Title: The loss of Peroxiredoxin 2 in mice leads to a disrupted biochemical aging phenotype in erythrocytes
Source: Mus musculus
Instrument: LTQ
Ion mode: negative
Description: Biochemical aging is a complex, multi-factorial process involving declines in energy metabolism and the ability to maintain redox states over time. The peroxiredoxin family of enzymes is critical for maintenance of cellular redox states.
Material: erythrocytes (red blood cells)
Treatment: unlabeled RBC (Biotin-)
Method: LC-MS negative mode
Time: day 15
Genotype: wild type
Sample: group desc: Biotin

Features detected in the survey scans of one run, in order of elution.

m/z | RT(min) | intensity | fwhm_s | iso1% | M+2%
434.7 | 3.94 | 1.6e3 | 2 | - | -
202.3 | 3.94 | 4.6e3 | 3 | - | -
312.5 | 3.94 | 3.8e3 | 24 | - | -
345.1 | 3.94 | 3.4e3 | 3 | - | -
314.7 | 3.94 | 2.0e3 | 2 | - | -
272.3 | 3.94 | 1.6e3 | 7 | - | -
590.5 | 3.94 | 1.4e3 | 1 | - | -
265.1 | 3.95 | 2.2e3 | 5 | - | -
477.8 | 3.95 | 2.2e3 | 5 | - | -
296.4 | 3.95 | 1.8e3 | 12 | - | -
398.6 | 3.96 | 2.5e3 | 3 | - | -
315.3 | 3.96 | 1.7e3 | 10 | - | -
327.7 | 3.96 | 1.7e3 | 5 | - | -
298.2 | 3.97 | 5.5e3 | 3 | - | -
436.9 | 3.97 | 1.8e3 | 5 | - | -
369.3 | 3.97 | 1.6e3 | 2 | - | -
447.5 | 3.97 | 1.4e3 | 3 | - | -
362.6 | 3.97 | 1.4e3 | 12 | - | -
332.4 | 3.97 | 1.3e3 | 7 | - | -
341.2 | 3.97 | 4.1e3 | 2 | - | -
328.9 | 3.97 | 3.5e3 | 3 | - | -
371.0 | 3.97 | 1.8e3 | 9 | - | -
478.1 | 3.97 | 1.8e3 | 2 | - | -
396.8 | 3.97 | 1.7e3 | 10 | - | -
348.2 | 3.97 | 1.6e3 | 4 | - | -
352.8 | 3.97 | 1.6e3 | 4 | - | -
402.8 | 3.97 | 1.5e3 | 3 | - | -
540.7 | 3.97 | 1.4e3 | 4 | - | -
571.6 | 3.97 | 1.4e3 | 3 | - | -
400.3 | 3.97 | 1.4e3 | 7 | - | -
268.3 | 3.98 | 2.3e3 | 10 | - | -
272.7 | 3.98 | 2.2e3 | 4 | - | -
413.8 | 3.98 | 1.6e3 | 13 | - | -
419.7 | 3.98 | 1.4e3 | 9 | - | -
266.6 | 3.99 | 2.4e3 | 7 | - | -
246.0 | 3.99 | 1.8e3 | 22 | - | -
329.9 | 3.99 | 1.7e3 | 4 | - | -
396.0 | 3.99 | 1.7e3 | 5 | - | -
479.2 | 3.99 | 1.6e3 | 5 | - | -
714.8 | 3.99 | 1.4e3 | 2 | - | -
177.2 | 4.00 | 5.1e3 | 4 | - | -
524.1 | 4.00 | 1.8e3 | 10 | - | -
480.3 | 4.00 | 1.3e3 | 6 | - | -
259.1 | 4.00 | 4.1e3 | 3 | - | -
381.4 | 4.01 | 2.6e3 | 2 | - | -
434.1 | 4.01 | 2.0e3 | 4 | - | -
412.8 | 4.01 | 1.7e3 | 2 | - | -
416.7 | 4.01 | 1.7e3 | 3 | - | -
517.7 | 4.01 | 1.4e3 | 8 | - | -
252.1 | 4.02 | 3.6e3 | 3 | - | -
192.2 | 4.02 | 2.4e3 | 3 | - | -
354.9 | 4.02 | 2.1e3 | 7 | - | -
400.0 | 4.02 | 1.8e3 | 2 | - | -
389.0 | 4.02 | 1.7e3 | 4 | - | -
331.6 | 4.02 | 1.6e3 | 2 | - | -
476.5 | 4.02 | 1.5e3 | 5 | - | -
395.0 | 4.02 | 1.4e3 | 7 | - | -
313.1 | 4.03 | 1.2e4 | 3 | - | -
314.3 | 4.03 | 9.0e3 | 2 | - | -
215.2 | 4.03 | 5.4e3 | 5 | - | -
562.2 | 4.03 | 3.7e3 | 2 | - | -
387.0 | 4.03 | 3.7e3 | 3 | - | -
217.4 | 4.03 | 2.9e3 | 3 | - | -
224.1 | 4.03 | 2.7e3 | 2 | - | -
506.0 | 4.03 | 2.5e3 | 2 | - | -
374.6 | 4.03 | 2.3e3 | 3 | - | -
602.2 | 4.03 | 2.3e3 | 5 | - | -
463.4 | 4.03 | 2.2e3 | 1 | - | -
357.7 | 4.03 | 2.1e3 | 2 | - | -
345.4 | 4.03 | 2.1e3 | 17 | - | -
392.5 | 4.03 | 2.0e3 | 7 | - | -
620.1 | 4.03 | 2.0e3 | 2 | - | -
406.7 | 4.03 | 1.6e3 | 5 | - | -
535.8 | 4.03 | 1.5e3 | 2 | - | -
707.8 | 4.03 | 1.5e3 | 3 | - | -
408.5 | 4.03 | 1.5e3 | 3 | - | -
477.2 | 4.03 | 1.4e3 | 9 | - | -
820.3 | 4.03 | 1.4e3 | 3 | - | -
482.5 | 4.03 | 1.4e3 | 3 | - | -
690.2 | 4.03 | 1.4e3 | 2 | - | -
203.1 | 4.03 | 8.3e3 | 3 | - | -
300.9 | 4.03 | 4.5e3 | 3 | - | -
293.6 | 4.03 | 4.4e3 | 4 | - | -
468.5 | 4.03 | 3.0e3 | 2 | - | -
586.3 | 4.03 | 3.0e3 | 3 | - | -
716.2 | 4.03 | 2.7e3 | 3 | 46 | -
637.1 | 4.03 | 2.6e3 | 3 | - | -
344.0 | 4.03 | 2.5e3 | 2 | - | -
329.4 | 4.03 | 2.3e3 | 4 | - | -
556.6 | 4.03 | 2.2e3 | 4 | 57 | -
540.2 | 4.03 | 2.1e3 | 7 | - | -
460.1 | 4.03 | 2.1e3 | 6 | - | -
640.3 | 4.03 | 1.8e3 | 3 | - | -
580.8 | 4.03 | 1.8e3 | 3 | - | -
306.2 | 4.03 | 1.8e3 | 3 | - | -
610.5 | 4.03 | 1.8e3 | 3 | - | -
335.5 | 4.03 | 1.7e3 | 10 | - | -
662.0 | 4.03 | 1.6e3 | 4 | 68 | -
441.4 | 4.03 | 1.6e3 | 3 | - | -
508.8 | 4.03 | 1.5e3 | 3 | - | -
492.9 | 4.03 | 1.3e3 | 6 | - | -
587.9 | 4.04 | 1.1e4 | 3 | - | -
253.2 | 4.04 | 1.1e4 | 3 | - | -
194.2 | 4.04 | 4.3e3 | 5 | - | -
546.5 | 4.04 | 3.0e3 | 3 | - | -
486.5 | 4.04 | 2.9e3 | 2 | 37 | -
369.0 | 4.04 | 2.7e3 | 4 | - | -
142.2 | 4.04 | 2.6e3 | 4 | - | -
521.6 | 4.04 | 2.4e3 | 4 | - | -
366.4 | 4.04 | 2.3e3 | 7 | - | -
600.4 | 4.04 | 2.3e3 | 3 | - | -
479.7 | 4.04 | 1.8e3 | 3 | - | -
452.2 | 4.04 | 1.8e3 | 2 | - | -
515.5 | 4.04 | 1.6e3 | 3 | - | -
291.2 | 4.04 | 1.6e3 | 5 | - | -
537.1 | 4.04 | 1.4e3 | 7 | - | -
811.2 | 4.04 | 1.4e3 | 3 | - | -
403.2 | 4.04 | 1.3e3 | 3 | - | -
220.0 | 4.05 | 1.0e4 | 3 | - | -
221.0 | 4.05 | 3.5e3 | 3 | - | -
425.7 | 4.05 | 2.6e3 | 1 | - | -
453.7 | 4.05 | 2.3e3 | 3 | - | -
262.6 | 4.05 | 2.0e3 | 2 | - | -
474.0 | 4.05 | 2.0e3 | 5 | - | -
378.8 | 4.05 | 2.0e3 | 6 | - | -
287.0 | 4.05 | 2.0e3 | 4 | - | -
502.7 | 4.05 | 1.9e3 | 6 | - | -
560.0 | 4.05 | 1.9e3 | 3 | - | -
570.2 | 4.05 | 1.8e3 | 2 | - | -
457.0 | 4.05 | 1.7e3 | 5 | - | -
607.1 | 4.05 | 1.5e3 | 7 | - | -
352.4 | 4.05 | 1.5e3 | 5 | - | -
612.1 | 4.05 | 1.4e3 | 5 | - | -
659.5 | 4.05 | 1.4e3 | 2 | - | -
405.0 | 4.05 | 1.3e3 | 4 | - | -
400.7 | 4.05 | 3.3e3 | 3 | - | -
327.0 | 4.05 | 3.0e3 | 4 | - | -
442.9 | 4.05 | 2.3e3 | 4 | - | -
365.4 | 4.05 | 2.2e3 | 4 | - | -
499.9 | 4.05 | 1.9e3 | 4 | - | -
216.3 | 4.05 | 1.9e3 | 4 | - | -
668.7 | 4.05 | 1.8e3 | 4 | 32 | -
712.3 | 4.05 | 1.7e3 | 3 | - | -
288.2 | 4.05 | 1.6e3 | 2 | - | -
446.1 | 4.05 | 1.6e3 | 3 | - | -
599.7 | 4.05 | 1.5e3 | 6 | - | -
386.1 | 4.05 | 1.5e3 | 5 | - | -
292.0 | 4.05 | 1.4e3 | 6 | - | -
538.0 | 4.05 | 1.3e3 | 3 | - | -
417.5 | 4.06 | 3.5e3 | 4 | - | -
626.3 | 4.06 | 2.8e3 | 5 | - | -
343.1 | 4.06 | 2.7e3 | 12 | - | -
286.3 | 4.06 | 2.2e3 | 2 | - | -
324.1 | 4.06 | 2.2e3 | 3 | - | -
412.5 | 4.06 | 2.0e3 | 5 | - | -
248.2 | 4.06 | 1.6e3 | 4 | - | -
301.7 | 4.07 | 5.7e3 | 5 | - | -
321.5 | 4.07 | 1.9e3 | 2 | - | -
732.5 | 4.07 | 1.7e3 | 3 | - | -
724.1 | 4.07 | 1.7e3 | 3 | - | -
514.5 | 4.07 | 1.5e3 | 4 | - | -
726.2 | 4.07 | 1.3e3 | 6 | - | -
472.9 | 4.07 | 1.3e3 | 4 | - | -
605.1 | 4.07 | 6.7e3 | 4 | - | -
370.6 | 4.07 | 2.2e3 | 2 | - | -
436.1 | 4.07 | 1.6e3 | 2 | - | -
371.3 | 4.07 | 1.4e3 | 3 | - | -
307.2 | 4.07 | 1.3e3 | 6 | - | -
587.7 | 4.08 | 1.3e4 | 6 | 24 | -
272.4 | 4.08 | 2.3e3 | 5 | - | -
359.0 | 4.08 | 1.9e3 | 10 | - | -
664.3 | 4.09 | 1.3e4 | 2 | 47 | 18
189.1 | 4.09 | 6.5e3 | 3 | - | -
458.8 | 4.09 | 1.7e3 | 5 | - | -
753.8 | 4.09 | 1.5e3 | 3 | - | -
609.7 | 4.09 | 1.4e3 | 3 | - | -
606.1 | 4.10 | 4.3e3 | 4 | - | -
264.9 | 4.10 | 3.3e3 | 4 | - | -
202.2 | 4.10 | 2.9e3 | 2 | - | -
648.3 | 4.10 | 2.3e3 | 4 | - | -
444.6 | 4.10 | 1.6e3 | 4 | - | -
374.6 | 4.10 | 1.4e3 | 3 | - | -
293.2 | 4.10 | 3.2e3 | 8 | - | -
226.5 | 4.10 | 2.5e3 | 3 | - | -
414.8 | 4.10 | 2.1e3 | 6 | - | -
363.5 | 4.10 | 2.0e3 | 6 | - | -
627.3 | 4.10 | 1.8e3 | 5 | 55 | -
521.2 | 4.10 | 1.4e3 | 3 | - | -
348.9 | 4.10 | 1.4e3 | 6 | - | -
361.1 | 4.10 | 1.4e3 | 1 | - | -
686.4 | 4.11 | 1.6e3 | 4 | 65 | -
437.4 | 4.11 | 1.6e3 | 4 | 40 | -
524.7 | 4.11 | 1.4e3 | 7 | - | -
616.5 | 4.11 | 1.4e3 | 3 | - | -
417.0 | 4.12 | 2.3e3 | 4 | - | -
325.1 | 4.12 | 2.2e3 | 5 | - | -
340.4 | 4.12 | 1.5e3 | 4 | - | -
742.4 | 4.12 | 1.4e3 | 4 | - | -
429.1 | 4.12 | 1.3e3 | 6 | - | -
326.5 | 4.13 | 3.1e3 | 9 | - | -
264.3 | 4.13 | 2.5e3 | 5 | - | -
528.3 | 4.13 | 2.3e3 | 2 | 55 | -
434.3 | 4.13 | 2.3e3 | 2 | - | -
541.0 | 4.13 | 2.0e3 | 2 | - | -
385.1 | 4.13 | 1.6e3 | 3 | - | -
479.5 | 4.13 | 1.5e3 | 5 | - | -
467.7 | 4.13 | 1.4e3 | 3 | - | -
440.5 | 4.13 | 3.7e3 | 9 | - | -
396.5 | 4.13 | 2.1e3 | 15 | - | -
294.1 | 4.13 | 1.6e3 | 4 | - | -
404.5 | 4.13 | 1.6e3 | 4 | - | -
390.5 | 4.13 | 1.5e3 | 3 | - | -
314.8 | 4.14 | 6.3e3 | 2 | - | -
258.6 | 4.14 | 2.4e3 | 5 | - | -
470.9 | 4.14 | 2.2e3 | 3 | - | -
392.5 | 4.14 | 1.4e3 | 6 | - | -
432.5 | 4.14 | 1.4e3 | 6 | - | -
252.1 | 4.15 | 3.1e3 | 5 | - | -
272.9 | 4.15 | 3.0e3 | 5 | - | -
490.6 | 4.15 | 2.6e3 | 2 | - | -
481.7 | 4.15 | 1.6e3 | 5 | - | -
236.2 | 4.15 | 1.5e3 | 3 | - | -
561.8 | 4.15 | 1.5e3 | 7 | - | -
242.6 | 4.16 | 4.4e3 | 3 | - | -
506.7 | 4.16 | 2.3e3 | 2 | - | -
504.3 | 4.16 | 2.0e3 | 3 | - | -
480.3 | 4.16 | 1.8e3 | 5 | - | -
393.8 | 4.16 | 1.4e3 | 7 | - | -
313.2 | 4.16 | 7.2e3 | 5 | - | -
436.8 | 4.16 | 2.3e3 | 2 | - | -
386.6 | 4.16 | 1.8e3 | 7 | - | -
392.0 | 4.16 | 1.8e3 | 6 | - | -
326.3 | 4.16 | 1.7e3 | 6 | - | -
378.7 | 4.16 | 1.7e3 | 2 | - | -
533.3 | 4.16 | 1.6e3 | 2 | - | -
415.7 | 4.16 | 1.6e3 | 3 | - | -
162.1 | 4.17 | 1.3e4 | 4 | - | -
456.7 | 4.17 | 2.5e3 | 2 | - | -
357.9 | 4.17 | 2.3e3 | 2 | - | -
292.5 | 4.17 | 1.7e3 | 2 | - | -
435.6 | 4.17 | 1.6e3 | 20 | - | -
401.7 | 4.17 | 1.4e3 | 14 | - | -
372.7 | 4.18 | 4.7e3 | 13 | 39 | -
418.6 | 4.18 | 3.6e3 | 6 | - | -
673.1 | 4.18 | 2.1e3 | 5 | 64 | -
540.4 | 4.18 | 1.7e3 | 4 | - | -
409.9 | 4.18 | 1.7e3 | 3 | - | -
433.1 | 4.18 | 1.6e3 | 4 | - | -
274.2 | 4.18 | 1.5e3 | 10 | - | -
518.2 | 4.18 | 1.4e3 | 2 | - | -
398.5 | 4.19 | 2.0e3 | 5 | - | -
475.8 | 4.19 | 1.8e3 | 10 | - | -
305.3 | 4.19 | 1.7e3 | 4 | - | -
473.7 | 4.19 | 1.3e3 | 7 | - | -
493.9 | 4.19 | 1.3e3 | 4 | - | -
577.0 | 4.19 | 1.5e3 | 4 | - | -
437.1 | 4.19 | 1.4e3 | 3 | - | -
533.8 | 4.19 | 1.4e3 | 3 | - | -
373.1 | 4.20 | 3.8e3 | 5 | - | -
456.5 | 4.20 | 2.3e3 | 9 | - | -
474.8 | 4.20 | 1.9e3 | 10 | - | -
378.0 | 4.20 | 1.7e3 | 6 | - | -
375.4 | 4.20 | 1.6e3 | 5 | - | -
556.0 | 4.20 | 1.6e3 | 5 | 57 | -
503.0 | 4.20 | 1.5e3 | 5 | - | -
479.2 | 4.20 | 1.5e3 | 4 | - | -
323.6 | 4.20 | 1.4e3 | 4 | - | -
237.1 | 4.21 | 2.5e3 | 4 | - | -
371.4 | 4.21 | 2.0e3 | 3 | - | -
353.4 | 4.21 | 1.8e3 | 5 | 35 | -
367.7 | 4.21 | 1.8e3 | 2 | - | -
504.6 | 4.21 | 1.8e3 | 7 | - | -
492.8 | 4.21 | 1.6e3 | 8 | - | -
559.4 | 4.21 | 1.5e3 | 5 | - | -
335.5 | 4.21 | 1.4e3 | 5 | - | -
538.4 | 4.21 | 1.4e3 | 2 | - | -
539.9 | 4.21 | 1.4e3 | 6 | - | -
481.2 | 4.21 | 1.3e3 | 3 | - | -
558.1 | 4.21 | 1.3e3 | 5 | - | -
502.2 | 4.22 | 3.7e3 | 5 | 48 | -
452.6 | 4.22 | 1.6e3 | 4 | - | -
468.7 | 4.22 | 1.5e3 | 6 | - | -
332.3 | 4.22 | 1.5e3 | 1 | - | -
331.2 | 4.22 | 1.4e3 | 4 | - | -
302.2 | 4.22 | 1.4e3 | 6 | - | -
400.9 | 4.22 | 3.7e3 | 11 | - | -
624.1 | 4.22 | 2.2e3 | 2 | - | -
655.1 | 4.22 | 2.0e3 | 6 | 39 | -
324.6 | 4.22 | 1.8e3 | 8 | - | -
399.9 | 4.22 | 1.5e3 | 9 | - | -
431.5 | 4.22 | 1.4e3 | 6 | - | -
414.6 | 4.22 | 1.4e3 | 9 | - | -
197.1 | 4.23 | 5.1e3 | 6 | - | -
418.1 | 4.23 | 4.0e3 | 12 | - | -
338.4 | 4.23 | 2.2e3 | 6 | - | -
396.2 | 4.23 | 2.1e3 | 4 | - | -
484.6 | 4.23 | 2.0e3 | 11 | - | -
549.2 | 4.23 | 1.6e3 | 4 | - | -
306.4 | 4.23 | 1.4e3 | 3 | - | -
420.0 | 4.23 | 1.3e3 | 3 | - | -
418.9 | 4.24 | 1.9e3 | 2 | - | -
553.6 | 4.24 | 1.9e3 | 5 | - | -
541.5 | 4.24 | 1.4e3 | 10 | - | -
342.6 | 4.25 | 2.2e3 | 16 | - | -
384.7 | 4.25 | 2.2e3 | 5 | - | -
358.8 | 4.25 | 2.1e3 | 3 | - | -
421.1 | 4.25 | 1.7e3 | 3 | - | -
436.8 | 4.25 | 1.6e3 | 3 | - | -
432.8 | 4.25 | 1.6e3 | 3 | - | -
444.6 | 4.25 | 1.4e3 | 4 | - | -
457.7 | 4.25 | 1.4e3 | 12 | - | -
314.8 | 4.25 | 1.9e3 | 6 | - | -
354.8 | 4.25 | 1.7e3 | 7 | - | -
366.9 | 4.25 | 1.5e3 | 8 | - | -
606.0 | 4.25 | 1.5e3 | 5 | - | -
266.3 | 4.26 | 2.1e3 | 3 | - | -
524.2 | 4.26 | 2.0e3 | 10 | - | -
492.0 | 4.26 | 1.9e3 | 5 | - | -
455.4 | 4.26 | 1.6e3 | 5 | - | -
379.0 | 4.26 | 1.3e3 | 3 | - | -
370.7 | 4.27 | 2.9e3 | 10 | - | -
416.7 | 4.27 | 2.4e3 | 3 | - | -
250.2 | 4.27 | 2.1e3 | 2 | - | -
327.0 | 4.27 | 2.0e3 | 6 | - | -
381.5 | 4.27 | 1.8e3 | 14 | - | -
522.6 | 4.27 | 1.7e3 | 2 | - | -
461.4 | 4.27 | 1.6e3 | 5 | - | -
412.7 | 4.27 | 1.6e3 | 6 | - | -
613.0 | 4.27 | 1.5e3 | 5 | - | -
415.3 | 4.27 | 1.5e3 | 4 | - | -
384.9 | 4.27 | 1.3e3 | 6 | - | -
372.4 | 4.28 | 3.2e3 | 3 | - | -
395.3 | 4.28 | 2.3e3 | 2 | - | -
501.3 | 4.28 | 2.1e3 | 3 | - | -
451.9 | 4.28 | 1.6e3 | 4 | - | -
369.3 | 4.28 | 1.5e3 | 6 | - | -
407.8 | 4.28 | 1.5e3 | 5 | - | -
441.8 | 4.28 | 1.4e3 | 3 | - | -
324.1 | 4.28 | 1.4e3 | 6 | - | -
450.7 | 4.28 | 1.4e3 | 7 | - | -
504.2 | 4.28 | 1.3e3 | 6 | - | -
343.8 | 4.28 | 2.1e3 | 5 | - | -
336.6 | 4.28 | 1.4e3 | 5 | - | -
329.2 | 4.29 | 3.8e3 | 5 | - | -
434.3 | 4.29 | 2.2e3 | 14 | - | -
314.4 | 4.29 | 2.1e3 | 5 | - | -
524.8 | 4.29 | 1.8e3 | 5 | - | -
455.9 | 4.29 | 1.6e3 | 5 | - | -
482.7 | 4.29 | 1.4e3 | 6 | - | -
440.6 | 4.30 | 4.9e3 | 9 | - | -
286.6 | 4.30 | 2.8e3 | 19 | - | -
516.2 | 4.30 | 2.1e3 | 4 | - | -
425.0 | 4.30 | 1.9e3 | 4 | - | -
432.1 | 4.30 | 1.7e3 | 5 | - | -
428.3 | 4.30 | 1.5e3 | 4 | - | -
431.1 | 4.30 | 1.5e3 | 6 | - | -
575.7 | 4.30 | 1.5e3 | 4 | - | -
436.4 | 4.30 | 1.5e3 | 4 | - | -
485.7 | 4.30 | 1.4e3 | 6 | - | -
375.9 | 4.30 | 1.4e3 | 3 | - | -
670.3 | 4.30 | 1.3e3 | 5 | - | -
127.2 | 4.31 | 6.8e3 | 3 | - | -
462.0 | 4.31 | 2.0e3 | 5 | - | -
429.2 | 4.31 | 1.8e3 | 7 | - | -
340.7 | 4.31 | 1.8e3 | 14 | - | -
363.2 | 4.31 | 1.6e3 | 12 | - | -
637.6 | 4.31 | 1.4e3 | 4 | - | -
195.1 | 4.31 | 5.3e3 | 11 | - | -
416.2 | 4.31 | 5.2e3 | 2 | - | -
400.8 | 4.31 | 3.9e3 | 13 | - | -
331.0 | 4.31 | 2.8e3 | 5 | - | -
601.8 | 4.31 | 2.6e3 | 3 | - | -
216.2 | 4.31 | 1.8e3 | 17 | - | -
478.6 | 4.31 | 1.7e3 | 9 | - | -
351.6 | 4.31 | 1.4e3 | 5 | - | -
544.3 | 4.31 | 1.4e3 | 3 | - | -
459.9 | 4.31 | 1.4e3 | 5 | - | -
418.9 | 4.32 | 2.7e3 | 1 | - | -
455.2 | 4.32 | 1.8e3 | 2 | - | -
374.5 | 4.32 | 1.8e3 | 4 | - | -
486.6 | 4.32 | 1.6e3 | 3 | - | -
406.6 | 4.32 | 1.4e3 | 4 | - | -
382.9 | 4.32 | 1.4e3 | 3 | - | -
111.2 | 4.33 | 3.2e3 | 4 | - | -
532.3 | 4.33 | 1.6e3 | 5 | - | -
403.0 | 4.33 | 1.5e3 | 9 | - | -
474.5 | 4.33 | 1.4e3 | 2 | - | -
372.8 | 4.34 | 3.7e3 | 9 | - | -
191.2 | 4.34 | 2.9e3 | 24 | - | -
370.3 | 4.34 | 2.4e3 | 5 | - | -
373.6 | 4.34 | 2.4e3 | 3 | - | -
308.7 | 4.34 | 1.9e3 | 9 | - | -
246.2 | 4.34 | 1.8e3 | 14 | - | -
378.7 | 4.34 | 1.7e3 | 6 | - | -
451.4 | 4.34 | 1.7e3 | 3 | - | -
352.9 | 4.34 | 1.6e3 | 4 | - | -
688.1 | 4.34 | 1.5e3 | 2 | - | -
356.0 | 4.34 | 1.5e3 | 4 | - | -
335.4 | 4.34 | 1.5e3 | 4 | - | -
944.3 | 4.34 | 3.6e3 | 2 | 58 | -
